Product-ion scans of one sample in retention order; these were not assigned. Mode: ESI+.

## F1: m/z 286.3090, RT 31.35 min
177.1353[10] 226.1849[9] 227.0464[10] 250.1703[6] 268.2667[100]
269.2578[50]

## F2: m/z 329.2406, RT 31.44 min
123.0064[6] 137.0365[6] 175.0372[7] 181.0445[7] 183.0001[7]
187.0309[6] 189.1064[6] 195.0268[9] 197.1004[11] 203.0900[9]
209.0803[8] 239.0277[6] 245.1278[4] 250.9200[34] 252.1841[5]
252.9510[65] 255.0846[39] 268.2038[11] 269.1885[12] 271.0920[7]
273.1559[11] 281.3288[4] 287.1299[9] 293.1958[7] 299.3483[19]
301.2371[5] 311.0179[100] 312.1522[15]

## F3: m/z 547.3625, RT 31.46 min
164.9766[6] 241.0485[8] 262.8564[5] 347.4214[5] 353.1652[5]
377.2971[5] 415.5102[6] 417.2797[4] 429.3917[7] 443.1264[10]
445.4550[5] 447.5379[7] 451.0457[5] 459.3284[8] 473.4736[7]
475.4547[6] 485.4804[7] 487.4001[24] 489.3249[43] 503.5912[11]
504.5780[5] 505.3685[6] 511.3710[10] 512.3278[8] 528.4031[7]
529.5334[100] 530.5121[38] 538.2393[7]

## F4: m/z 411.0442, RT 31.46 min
104.9918[5] 217.0173[100] 329.2416[53]

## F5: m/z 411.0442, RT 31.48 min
216.9909[100] 329.2884[61] 351.2639[5] 392.4454[7] 393.3038[14]

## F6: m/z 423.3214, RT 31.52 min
127.0315[5] 140.1278[9] 195.1383[4] 293.3179[4] 319.2819[5]
335.2182[4] 349.3324[11] 351.4016[7] 361.4001[12] 363.3245[23]
365.3307[8] 367.2072[6] 377.3809[9] 381.4402[7] 382.2761[32]
387.3016[8] 404.4644[8] 405.3770[100] 406.3298[27] 414.7211[5]

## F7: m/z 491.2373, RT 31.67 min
124.9991[4] 142.9378[4] 164.9202[5] 169.0253[8] 184.8883[11]
184.9854[12] 206.9772[8] 208.9842[4] 223.9774[16] 224.9783[84]
329.2402[5] 378.1904[6] 379.1924[12] 435.2562[4] 487.2069[10]
488.2208[8] 489.2231[54] 491.2387[100]

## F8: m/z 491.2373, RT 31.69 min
168.9316[6] 185.0120[10] 207.0098[17] 329.3091[5] 371.2432[4]
375.3708[9] 378.2353[5] 379.2968[9] 401.3667[4] 403.1602[6]
417.4844[4] 429.5181[7] 431.3981[15] 433.2979[19] 434.2857[30]
435.2765[100] 447.3888[5] 455.4035[4] 472.3883[9] 473.5051[67]
474.4871[11] 489.3509[16]

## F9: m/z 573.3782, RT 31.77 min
288.9973[18] 297.1954[8] 311.2189[7] 323.2369[6] 329.3028[6]
379.3360[19] 414.2435[7] 429.3579[8] 441.2833[11] 452.5214[13]
455.2709[11] 459.5359[7] 461.4776[6] 485.3885[6] 491.4587[9]
499.5702[8] 501.8603[6] 513.2772[43] 514.5585[8] 515.3475[34]
516.4512[7] 529.6351[9] 537.3492[17] 554.3994[11] 555.4424[100]
556.4376[24] 564.6384[12] 565.3452[6]

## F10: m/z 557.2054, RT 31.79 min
183.1129[23] 340.0421[20] 357.3424[27] 472.2247[15] 497.3790[6]
499.4115[10] 538.7350[15] 539.6157[39] 540.2700[100]

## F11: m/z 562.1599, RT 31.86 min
151.1153[6] 173.9323[6] 174.8518[6] 197.1748[6] 203.7872[5]
214.7787[6] 283.8708[5] 296.9509[11] 329.7008[8] 331.7886[6]
361.2839[80] 362.2872[17] 432.4808[5] 461.2669[9] 464.9771[6]
517.3389[7] 562.1627[100]

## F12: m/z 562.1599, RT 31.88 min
195.0293[6] 334.3623[8] 361.2774[85] 362.2935[11] 421.3448[13]
427.3463[6] 429.2663[6] 459.5619[7] 461.4005[8] 475.3478[8]
487.4934[11] 488.3951[10] 489.4154[8] 497.4878[6] 499.5371[14]
500.5113[12] 501.4714[24] 502.4613[38] 503.5720[13] 504.3721[21]
516.4459[17] 517.3709[28] 520.2026[6] 526.0599[12] 527.4581[6]
543.4780[74] 544.4359[100] 545.3829[39]

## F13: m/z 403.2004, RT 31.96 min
283.3262[6] 291.0290[5] 329.2018[5] 347.1430[100] 385.3523[14]

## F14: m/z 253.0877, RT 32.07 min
59.0643[31] 123.0739[5] 127.1151[4] 137.9689[6] 141.0249[5]
150.9629[13] 168.9529[5] 191.1486[4] 193.0841[35] 194.9794[64]
196.1244[17] 207.1565[9] 211.0398[50] 217.1668[16] 225.1292[5]
235.2010[100] 236.2251[17]

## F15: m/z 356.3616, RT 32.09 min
90.0513[14] 153.2021[6] 239.2858[6] 268.1464[8] 269.2302[6]
270.2353[6] 272.2996[5] 282.3243[8] 283.2050[8] 295.3504[7]
296.3622[23] 299.2796[9] 303.2859[4] 311.3761[26] 312.2626[5]
314.2500[10] 338.3964[100] 339.3144[27] 340.1612[5]

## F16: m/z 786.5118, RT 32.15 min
183.9237[100] 311.1673[5] 433.2775[14] 480.2451[7] 501.4096[5]
502.2402[9] 552.1028[4] 601.6172[22] 603.4969[5] 614.0544[4]
635.7068[5] 636.6855[4] 645.6549[9] 662.6415[6] 663.5503[5]
725.8705[4] 726.6112[15] 727.5607[21] 728.5688[11] 729.4454[5]
731.6055[6] 743.6981[6] 751.6130[6] 767.7321[10] 768.6304[53]
769.5367[18]

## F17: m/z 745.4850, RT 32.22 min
114.9151[5] 117.0694[9] 184.0726[77] 185.0772[8] 193.1001[14]
219.1737[100] 242.7519[4] 365.8011[5] 390.4088[5] 463.2206[6]
498.7157[4] 516.2996[4] 520.1892[5] 623.4355[4] 637.1245[5]
716.5654[5] 745.4828[11]

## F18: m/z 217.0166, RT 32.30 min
111.0835[13] 129.0857[9] 155.1042[46] 157.0508[100] 157.9902[12]
173.0811[53] 175.1392[19] 198.2446[6] 199.1445[74]

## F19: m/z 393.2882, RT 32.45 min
71.0329[17] 72.0775[7] 113.0357[32] 114.1293[25] 123.1316[4]
137.1520[9] 148.9910[92] 149.9666[87] 150.9918[53] 167.0110[23]
168.0495[25] 169.0447[17] 191.2100[4] 260.9504[7] 262.2078[10]
263.1754[16] 279.2485[24] 280.1967[72] 281.1688[100] 291.3625[5]
309.2937[6] 317.3533[9] 319.3052[5] 335.3512[33] 337.2374[11]
351.3487[12] 375.3806[79] 376.3704[41]

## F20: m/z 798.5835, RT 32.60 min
184.1124[16] 207.8925[10] 222.0184[10] 471.4500[10] 493.3909[10]
591.6636[41] 599.6328[9] 613.7189[38] 657.6382[19] 658.4237[12]
663.0278[9] 676.7538[8] 697.5461[12] 700.7206[11] 710.5712[11]
711.4945[16] 713.3264[17] 714.3389[31] 717.2378[10] 736.1723[13]
739.2081[39] 740.2656[40] 741.5255[24] 747.0717[12] 754.9957[25]
762.2105[13] 780.6375[100] 781.6251[42]

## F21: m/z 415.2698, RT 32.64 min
171.0049[9] 172.0080[5] 189.0154[16] 190.0185[9] 301.1401[44]
302.1435[92] 303.1460[15] 415.2709[100]

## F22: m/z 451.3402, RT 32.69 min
123.0069[5] 151.1387[5] 155.0840[4] 244.9971[4] 319.2668[7]
349.2710[6] 366.9599[9] 377.2432[6] 378.3990[12] 387.1353[4]
389.3380[5] 391.3634[24] 393.4360[5] 394.3354[5] 395.3318[7]
409.3109[7] 433.4158[100] 434.4654[35] 442.3877[5]

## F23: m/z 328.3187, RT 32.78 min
72.0673[5] 198.1187[4] 212.1920[4] 226.2311[4] 240.1587[5]
253.0213[6] 298.2556[100] 299.2781[5] 310.2777[47] 311.2587[11]
328.3231[91]

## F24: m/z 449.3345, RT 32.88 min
146.9597[5] 151.0736[5] 231.0869[4] 265.0410[5] 364.1583[4]
375.3322[7] 376.3333[6] 389.3915[15] 390.3700[4] 391.4097[9]
393.1636[11] 403.4406[4] 413.2883[12] 417.4781[8] 431.4365[100]
432.4494[20] 438.3180[6] 440.8144[5]

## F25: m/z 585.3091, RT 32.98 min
177.0438[8] 195.0952[7] 219.1932[7] 280.1770[7] 283.1463[8]
397.4564[13] 413.2643[13] 420.4224[7] 471.4353[7] 487.6716[8]
499.9901[7] 501.2139[6] 503.2586[16] 525.4377[16] 526.4071[9]
527.4915[18] 529.4370[23] 539.6292[8] 541.2253[12] 543.4375[11]
544.3726[8] 549.6794[10] 553.4283[6] 558.9396[6] 566.9207[27]
567.5333[100] 568.5582[43] 575.8864[6]

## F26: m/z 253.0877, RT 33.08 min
58.9563[20] 95.0976[6] 111.1058[4] 138.1351[14] 175.0124[5]
177.0679[6] 179.1283[4] 193.1272[45] 195.0474[48] 196.1954[13]
207.2297[14] 210.9393[56] 217.2132[14] 235.1604[100] 236.2328[24]

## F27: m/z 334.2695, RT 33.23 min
108.0165[5] 109.0109[8] 157.8331[5] 166.1734[4] 206.1648[7]
211.1793[6] 217.0587[6] 220.1967[9] 247.2257[5] 249.8952[7]
258.2042[7] 259.3263[4] 266.1957[4] 276.2585[12] 277.3051[12]
278.2516[7] 288.2460[13] 290.1038[13] 291.1644[6] 304.0860[6]
306.2273[20] 316.2791[100] 317.1389[21] 325.8328[7]

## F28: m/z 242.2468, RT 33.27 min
88.0312[4] 98.0877[4] 116.1449[7] 122.9674[5] 153.0170[4]
160.0317[6] 165.0843[8] 166.1792[5] 169.0585[6] 170.0968[6]
179.1584[7] 181.9936[33] 182.9837[14] 184.0698[6] 185.0359[17]
186.0148[4] 187.0547[13] 195.1177[8] 196.1285[9] 197.1885[8]
198.1890[7] 200.0850[22] 201.0542[17] 206.1951[29] 207.1148[4]
214.1634[6] 224.1865[73] 225.1060[100]

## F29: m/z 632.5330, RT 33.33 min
364.3925[5] 475.5064[4] 476.4854[17] 477.4869[23] 478.5015[7]
518.5106[25] 519.5103[100] 520.4852[62] 521.4273[4]

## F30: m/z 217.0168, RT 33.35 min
111.0448[11] 115.0334[10] 129.0853[6] 135.1379[9] 147.1168[6]
155.1333[69] 157.0460[100] 157.9940[7] 173.0956[89] 175.1738[6]
175.9966[24] 189.1689[4] 198.2361[9] 199.1664[71]

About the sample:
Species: Homo sapiens
Instrument: LTQ Orbitrap Velos
Treatment: mock infection
Method: lipidomics, positive mode
Time: 18 hours
Material: Calu-3 2B4 cells
Study: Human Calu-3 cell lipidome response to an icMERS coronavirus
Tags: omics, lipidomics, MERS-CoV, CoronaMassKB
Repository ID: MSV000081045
